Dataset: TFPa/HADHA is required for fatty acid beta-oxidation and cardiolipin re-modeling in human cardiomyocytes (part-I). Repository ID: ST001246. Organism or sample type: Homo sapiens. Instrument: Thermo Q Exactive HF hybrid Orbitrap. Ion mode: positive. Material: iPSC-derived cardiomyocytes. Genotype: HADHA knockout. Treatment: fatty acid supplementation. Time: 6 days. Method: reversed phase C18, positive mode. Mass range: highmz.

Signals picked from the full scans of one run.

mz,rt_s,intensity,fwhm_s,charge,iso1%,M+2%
1507.953,553,7.8e5,7,-,-,-
1497.464,553,6.1e5,6,-,-,-
1508.455,553,5.1e5,8,-,-,-
1452.999,553,1.9e7,5,1,47,16
1474.979,553,1.3e7,5,-,-,-
1496.460,553,8.4e5,7,-,-,-
1473.040,553,7.5e5,5,-,-,-
1518.442,554,5.5e5,8,-,-,-
1507.451,555,8.2e5,7,-,-,-
1517.941,556,1.5e6,10,-,-,-
1478.009,559,3.3e6,7,1,84,44
1495.038,559,3.2e6,6,1,75,34
1499.991,559,2.2e6,7,1,88,46
1521.971,559,9.3e5,7,1,86,43
1544.961,559,5.4e5,6,1,49,-
1543.957,560,5.6e5,6,-,-,-
1449.978,571,1.2e6,6,1,84,-
1427.996,571,1.7e6,6,1,93,42
1445.023,571,1.7e6,5,1,87,42
1499.982,571,1.2e6,6,-,-,-
1454.012,572,9.2e6,5,1,90,43
1471.039,572,9.5e6,5,1,88,42
1475.992,572,6.0e6,5,1,86,47
1497.971,572,2.2e6,6,1,100,-
1519.957,572,1.4e6,8,-,-,-
1520.459,572,4.4e5,6,1,66,-
1480.026,575,2.1e6,5,1,86,44
1497.054,575,2.1e6,6,-,-,-
1502.008,575,1.4e6,7,1,87,52
1520.958,575,1.3e6,8,1,58,-
1523.986,576,6.1e5,7,1,81,-
1498.055,577,1.7e6,6,1,49,16
1430.011,591,1.0e6,6,1,90,39
1447.039,591,9.9e5,6,1,82,39
1451.993,591,6.6e5,8,1,93,-
1678.416,591,4.9e5,5,1,122,-
1780.463,591,4.7e5,5,1,127,81
1403.996,591,4.7e5,6,1,87,38
1806.479,591,6.0e5,5,1,120,85
1480.019,591,5.6e5,7,1,59,-
1473.053,594,1.5e6,6,1,83,41
1478.008,594,9.5e5,7,1,85,-
1704.432,594,7.6e5,5,1,120,-
1456.026,594,1.6e6,6,1,86,42
1730.447,594,9.5e5,4,1,120,-
1628.400,594,7.6e5,4,1,116,67
1756.462,594,5.8e5,4,1,112,-
1482.041,594,5.7e5,5,1,89,42
1499.069,594,5.6e5,5,1,74,35
1654.416,596,1.3e6,5,1,116,68
1680.431,598,1.6e6,5,1,117,69
1706.447,599,2.3e6,4,1,123,76
1732.463,600,2.8e6,4,1,121,76
1758.478,601,2.9e6,3,1,121,76
1784.493,601,1.4e6,4,1,116,72
1406.012,608,4.7e5,10,1,87,42
1784.494,614,2.0e6,4,1,129,82
1758.479,614,1.1e6,4,1,120,-
1810.510,615,2.0e6,5,1,126,86
1836.525,615,1.2e6,5,1,127,86
1863.544,615,5.6e5,7,1,67,31
1682.446,615,1.0e6,3,1,116,-
1708.462,617,1.8e6,3,1,116,-
1734.478,617,1.9e6,4,1,123,-
1606.415,618,1.5e6,3,1,113,63
1632.431,618,3.5e6,3,1,114,67
1760.489,618,1.3e6,8,1,126,-
1627.476,618,9.9e5,4,1,113,65
1658.447,620,4.5e6,4,1,115,68
1684.462,620,8.3e6,3,1,116,69
1653.492,620,1.3e6,3,1,118,71
1787.511,620,9.2e5,5,-,-,-
1710.478,621,1.1e7,4,1,117,73
1679.508,621,2.9e6,3,1,116,72
1736.493,622,9.1e6,4,1,122,75
1705.524,622,3.5e6,4,1,117,71
1731.539,622,3.4e6,4,1,125,77
1762.509,624,6.8e6,5,1,122,75
1757.554,624,2.1e6,3,1,121,76
1783.570,624,9.0e5,4,1,123,80
1788.524,626,3.1e6,4,1,124,80
1814.541,633,1.4e6,11,1,133,87
1840.556,633,1.2e6,6,1,129,87
1866.571,633,6.6e5,5,1,135,88
1712.489,640,5.2e5,2,1,116,-
1738.506,640,1.4e6,2,1,125,-
1764.520,641,1.7e6,3,1,130,-
1636.461,641,1.2e6,4,1,119,69
1791.541,641,1.2e6,4,-,-,-
1733.555,641,5.2e5,3,1,116,-
1759.570,641,5.9e5,4,1,124,-
1657.522,642,4.8e6,4,1,112,72
1662.476,642,4.8e6,4,1,116,66
1631.506,642,1.0e6,4,1,108,58
1688.492,643,1.1e7,4,1,120,72
1683.538,643,1.1e7,3,1,114,70
1714.508,643,1.3e7,4,1,123,75
1709.554,644,1.2e7,4,1,120,74
1735.569,644,8.4e6,4,1,123,73
1740.523,645,1.1e7,5,1,120,76
1761.584,645,4.7e6,4,1,124,79
1766.539,646,8.2e6,5,1,126,79
1787.600,646,1.7e6,5,1,127,88
1796.569,647,4.7e5,4,-,-,-
1792.555,648,3.7e6,5,1,124,81
1818.572,648,1.3e6,7,1,132,81
1844.588,652,1.1e6,4,1,135,85
1870.603,652,5.9e5,5,1,128,89
1750.547,655,5.9e5,4,1,121,79
1776.563,655,5.5e5,4,1,121,-
1692.523,666,1.1e6,4,1,117,74
1744.555,666,7.2e6,5,1,119,74
1739.601,666,4.4e6,4,1,124,78
1718.539,666,4.2e6,4,1,120,72
1713.585,666,2.9e6,4,1,116,77
1687.568,666,8.1e5,4,1,116,71
1770.570,668,6.6e6,4,1,126,79
1765.616,668,3.8e6,4,1,118,79
1796.585,668,3.6e6,5,1,124,81
1791.630,668,1.9e6,4,1,128,81
1822.601,668,1.2e6,5,1,130,84
1817.646,668,6.0e5,4,1,124,81
1726.545,670,4.8e5,4,1,123,79
1700.530,670,4.8e5,4,1,115,72
1432.284,673,8.6e5,3,1,104,60
1427.329,673,4.7e5,3,1,112,-
1546.409,674,5.0e5,4,1,110,64
1754.577,675,7.2e5,4,1,121,79
1780.593,675,7.0e5,4,1,128,82
1660.535,676,2.3e6,4,1,117,71
1634.520,676,1.8e6,4,1,115,69
1686.550,676,1.4e6,4,1,120,72
1655.581,676,7.7e5,4,1,112,67
1629.565,676,6.1e5,4,1,115,72
1608.504,676,5.3e5,4,1,106,63
1712.566,676,4.8e5,5,1,112,-
1681.596,676,4.6e5,4,1,114,70
1826.636,688,6.9e5,3,1,125,84
1800.621,688,8.9e5,3,1,128,85
1774.606,688,7.9e5,3,1,124,80
1414.334,695,7.7e6,4,-,-,-
1418.349,695,5.0e5,4,-,-,-
1432.575,696,6.9e5,5,1,62,-
1440.325,696,2.0e6,7,-,-,-
1432.532,696,4.7e5,5,-,-,-
1431.362,697,1.3e8,4,1,107,59
1415.338,697,8.2e6,4,1,54,19
1431.150,697,7.9e5,4,1,115,63
1436.312,698,3.1e7,7,1,112,58
1576.457,698,8.5e5,4,-,-,-
1545.481,698,5.5e5,3,1,107,-
1550.440,699,9.2e5,5,1,107,63
1577.461,699,8.4e5,4,1,54,24
1281.056,723,1.7e6,2,1,97,47
1286.009,723,6.6e5,2,1,97,47
1351.133,723,4.5e5,2,1,106,55
1263.191,729,3.1e6,2,1,100,50
1331.252,733,1.3e7,2,1,105,55
1336.200,733,8.0e5,2,1,114,60
1399.316,736,8.2e6,2,1,110,61
1404.261,737,5.3e5,2,1,115,69
1467.378,739,1.5e6,2,1,117,69
